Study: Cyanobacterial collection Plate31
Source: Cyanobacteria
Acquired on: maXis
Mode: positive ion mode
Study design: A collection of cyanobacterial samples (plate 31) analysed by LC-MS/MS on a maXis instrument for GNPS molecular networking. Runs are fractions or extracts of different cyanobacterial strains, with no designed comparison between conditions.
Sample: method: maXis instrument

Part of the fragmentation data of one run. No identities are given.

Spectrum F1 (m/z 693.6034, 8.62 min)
691.4482 [7]
399.2122 [6]
371.3076 [13]
370.3089 [20]
356.2557 [8]
350.2666 [7]
349.2903 [6]
348.2858 [39]
347.2779 [24]
346.2733 [100]
346.1523 [9]
336.2515 [7]
318.2550 [7]
296.2618 [9]

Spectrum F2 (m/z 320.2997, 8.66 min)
318.2392 [100]
303.1122 [12]
300.1672 [11]
277.1483 [11]
267.1220 [12]
266.1179 [12]
265.8290 [10]
259.0072 [11]
255.1206 [10]
251.1167 [11]
249.2422 [13]
226.2791 [13]
191.1080 [13]
151.1419 [11]

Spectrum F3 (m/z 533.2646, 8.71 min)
531.2426 [10]
530.3765 [17]
517.2527 [12]
516.2462 [40]
515.2440 [100]
505.2586 [14]
502.2198 [9]
500.2179 [38]
489.2293 [9]
486.1937 [8]
477.2674 [12]
471.1916 [8]
459.2529 [10]
318.2391 [11]

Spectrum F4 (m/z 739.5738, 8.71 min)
444.1288 [1]
429.2950 [1]
428.3024 [5]
427.3006 [23]
426.2980 [100]
425.2625 [1]
419.2671 [1]
346.2672 [1]
338.3005 [1]
337.2570 [2]
336.2499 [10]
319.2437 [4]
318.2397 [16]
296.2614 [1]

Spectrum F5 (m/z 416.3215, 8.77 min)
416.3152 [100]
414.2710 [18]
399.3255 [12]
395.3257 [14]
372.3287 [14]
336.2520 [17]
319.2243 [10]
311.0296 [11]
262.1500 [10]
161.1390 [9]
161.1138 [10]
150.1317 [11]
135.1247 [9]
107.0891 [11]

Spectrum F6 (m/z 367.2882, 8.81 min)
365.2830 [98]
364.3275 [41]
364.2762 [100]
351.2799 [41]
348.7332 [49]
334.2414 [53]
301.2102 [52]
297.2575 [57]
273.2527 [53]
236.1687 [53]
217.0263 [42]
211.1471 [45]
181.1119 [49]
179.1460 [48]

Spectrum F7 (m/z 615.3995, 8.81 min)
613.4116 [44]
612.4506 [45]
612.4100 [56]
540.2275 [35]
443.2574 [39]
336.2520 [97]
320.2893 [29]
320.2593 [45]
318.2382 [100]
305.1811 [52]
301.2087 [28]
263.1461 [27]
261.1450 [32]
225.1759 [32]

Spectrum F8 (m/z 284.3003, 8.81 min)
282.2695 [46]
282.2254 [100]
264.2384 [35]
230.2363 [46]
229.2360 [43]
228.2337 [76]
219.0717 [33]
185.0110 [31]
179.9327 [31]
168.8742 [31]
157.1767 [30]
155.0853 [30]
136.1234 [35]
108.0839 [43]

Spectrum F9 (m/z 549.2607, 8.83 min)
547.3604 [23]
546.3787 [65]
522.2616 [34]
521.2481 [70]
504.2481 [47]
503.5592 [24]
503.2469 [91]
477.2292 [23]
476.2196 [100]
475.2491 [21]
462.1968 [27]
461.1943 [20]
447.1740 [28]
336.2527 [39]

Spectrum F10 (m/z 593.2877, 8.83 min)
591.3707 [18]
590.4099 [16]
534.2620 [42]
533.2557 [100]
531.3043 [37]
461.2316 [17]
427.2797 [18]
331.2254 [17]
313.2010 [30]
297.2671 [16]
296.2574 [55]
295.1925 [23]
166.0101 [22]
124.9006 [16]

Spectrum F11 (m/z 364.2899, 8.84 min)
362.3026 [100]
362.2386 [74]
362.1901 [18]
361.7255 [15]
361.2403 [17]
360.2508 [15]
331.2008 [17]
279.2127 [15]
237.1204 [16]
226.0334 [14]
220.0149 [18]
213.8244 [14]
198.1485 [15]
157.1010 [17]

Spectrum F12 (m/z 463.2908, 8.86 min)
461.3455 [100]
447.3814 [34]
443.3871 [41]
427.3534 [38]
373.2899 [27]
371.2240 [27]
331.1977 [30]
320.2678 [27]
258.3191 [26]
242.2828 [30]
220.0979 [36]
203.1442 [30]
153.0571 [32]
125.0922 [29]

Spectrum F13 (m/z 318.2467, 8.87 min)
316.2139 [74]
304.1845 [91]
285.6957 [77]
269.9862 [96]
260.1332 [83]
258.2492 [92]
253.1605 [79]
245.1656 [85]
240.1587 [77]
213.9997 [100]
200.1517 [83]
194.2132 [87]
178.2018 [72]
175.1043 [72]

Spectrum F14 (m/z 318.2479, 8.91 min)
301.2511 [45]
277.7618 [43]
268.3238 [52]
257.2391 [100]
239.1637 [57]
227.0583 [56]
223.0902 [51]
193.1521 [54]
160.1473 [46]
157.0893 [72]
151.1597 [63]

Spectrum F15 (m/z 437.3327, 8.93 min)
435.2774 [60]
418.3832 [89]
379.6689 [65]
378.1928 [61]
337.2475 [100]
336.2911 [61]
336.2604 [94]
327.2300 [100]
313.2895 [57]
267.1878 [57]
233.1515 [62]
198.0590 [58]
165.0833 [64]
127.0564 [58]

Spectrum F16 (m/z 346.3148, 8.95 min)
346.3115 [100]
314.2803 [18]
283.2657 [19]
274.2122 [17]
237.1176 [17]
190.8328 [16]
176.1458 [20]
175.0724 [15]
173.8237 [18]
148.0756 [21]
147.0406 [17]
122.0942 [16]
122.0566 [15]
105.0677 [17]

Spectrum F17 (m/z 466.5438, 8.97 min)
464.3717 [100]
395.2893 [35]
394.3091 [33]
336.2495 [36]
318.2370 [33]
299.3435 [35]
296.2570 [50]
294.2341 [39]
262.1844 [34]
239.1752 [41]
224.2344 [46]
223.1758 [43]
183.2176 [37]
159.0860 [36]

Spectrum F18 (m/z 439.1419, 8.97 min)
437.3193 [100]
337.2699 [11]
327.2282 [14]
318.2279 [14]
315.1981 [17]
304.9686 [11]
298.7240 [13]
296.2354 [10]
295.1950 [12]
267.1804 [12]
172.1155 [17]
150.9516 [11]
121.0671 [10]
116.0507 [10]

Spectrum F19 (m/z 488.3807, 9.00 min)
486.4925 [56]
486.3519 [78]
485.3513 [45]
451.3263 [41]
420.2978 [100]
402.2777 [36]
393.3334 [42]
340.2328 [38]
336.2504 [48]
318.2404 [46]
309.7168 [48]
294.2448 [52]
182.0733 [59]
170.0993 [34]

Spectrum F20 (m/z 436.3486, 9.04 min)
434.3727 [36]
434.2852 [28]
433.3675 [27]
383.2283 [28]
336.2516 [100]
319.2403 [32]
318.2386 [62]
299.2774 [25]
299.1294 [26]
266.2502 [27]
240.1698 [41]
237.2058 [23]
230.1508 [31]
141.0900 [23]

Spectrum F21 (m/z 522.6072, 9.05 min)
520.3976 [67]
494.2145 [36]
486.2520 [34]
451.5147 [38]
421.3085 [40]
336.2428 [34]
318.2433 [53]
296.2580 [100]
280.7040 [33]
271.3155 [43]
253.2003 [37]
244.0904 [34]
204.1063 [40]
161.1330 [46]

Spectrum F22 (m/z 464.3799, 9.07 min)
462.3553 [100]
461.3311 [12]
461.1698 [12]
449.3381 [13]
446.4333 [15]
421.3042 [15]
336.2502 [16]
319.2375 [28]
318.2414 [52]
270.1989 [19]
242.2914 [12]
169.8526 [14]
137.0614 [13]
119.0931 [13]

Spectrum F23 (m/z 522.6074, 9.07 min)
504.4193 [40]
486.4013 [33]
457.1611 [41]
428.0074 [38]
337.1227 [47]
328.2477 [40]
301.2155 [32]
297.2594 [44]
296.2437 [100]
239.1593 [56]
223.1697 [32]
199.0064 [32]
183.1148 [32]
173.0213 [36]

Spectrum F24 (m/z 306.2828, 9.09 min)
306.2798 [100]
258.8638 [6]
251.8292 [7]
245.1159 [7]
240.9892 [6]
211.9725 [6]
198.0344 [6]
197.0778 [7]
183.0297 [6]
157.0993 [6]
153.1313 [6]
145.0663 [6]
142.8289 [8]
114.0869 [9]

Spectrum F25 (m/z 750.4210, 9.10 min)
748.4670 [8]
712.3802 [11]
711.3789 [47]
710.3854 [39]
709.3810 [100]
693.3560 [9]
440.3165 [36]
437.3324 [10]
361.2274 [7]
360.2914 [6]
337.2507 [9]
336.2486 [20]
332.2367 [6]
318.2415 [9]

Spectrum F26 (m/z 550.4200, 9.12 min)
548.3943 [100]
491.7389 [18]
447.3639 [19]
446.3613 [84]
336.2477 [45]
333.2338 [16]
319.2411 [40]
318.2431 [86]
317.8161 [16]
255.1588 [17]
239.1763 [25]
235.1309 [17]
219.9216 [17]
172.1152 [19]

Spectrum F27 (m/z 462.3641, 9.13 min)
460.3540 [16]
460.3419 [22]
460.3288 [34]
459.3610 [18]
445.4435 [14]
445.3604 [17]
364.2822 [20]
353.2586 [17]
339.1740 [15]
319.2469 [52]
318.2405 [100]
266.1780 [21]
204.1414 [15]
177.0956 [20]

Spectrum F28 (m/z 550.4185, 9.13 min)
550.4113 [100]
548.3967 [26]
547.3611 [18]
531.2316 [8]
478.2476 [7]
447.3621 [11]
446.3618 [37]
380.2166 [6]
337.2470 [7]
336.2536 [17]
319.2470 [14]
318.2410 [42]
296.2378 [7]
235.1340 [8]

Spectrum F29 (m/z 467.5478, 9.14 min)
465.3713 [100]
465.3092 [55]
464.3725 [90]
463.9027 [30]
319.2397 [57]
298.2950 [34]
296.2576 [55]
270.2139 [32]
242.2813 [62]
207.1466 [30]
189.1221 [42]
133.0688 [30]
126.9467 [33]
115.0625 [34]

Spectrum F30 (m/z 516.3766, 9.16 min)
514.3602 [100]
514.2211 [35]
513.4070 [52]
431.3081 [40]
424.4056 [40]
318.2471 [38]
237.1729 [35]
219.0955 [92]
206.1108 [35]
184.8810 [35]
177.1722 [35]
105.0739 [34]
95.0938 [34]
93.0726 [35]
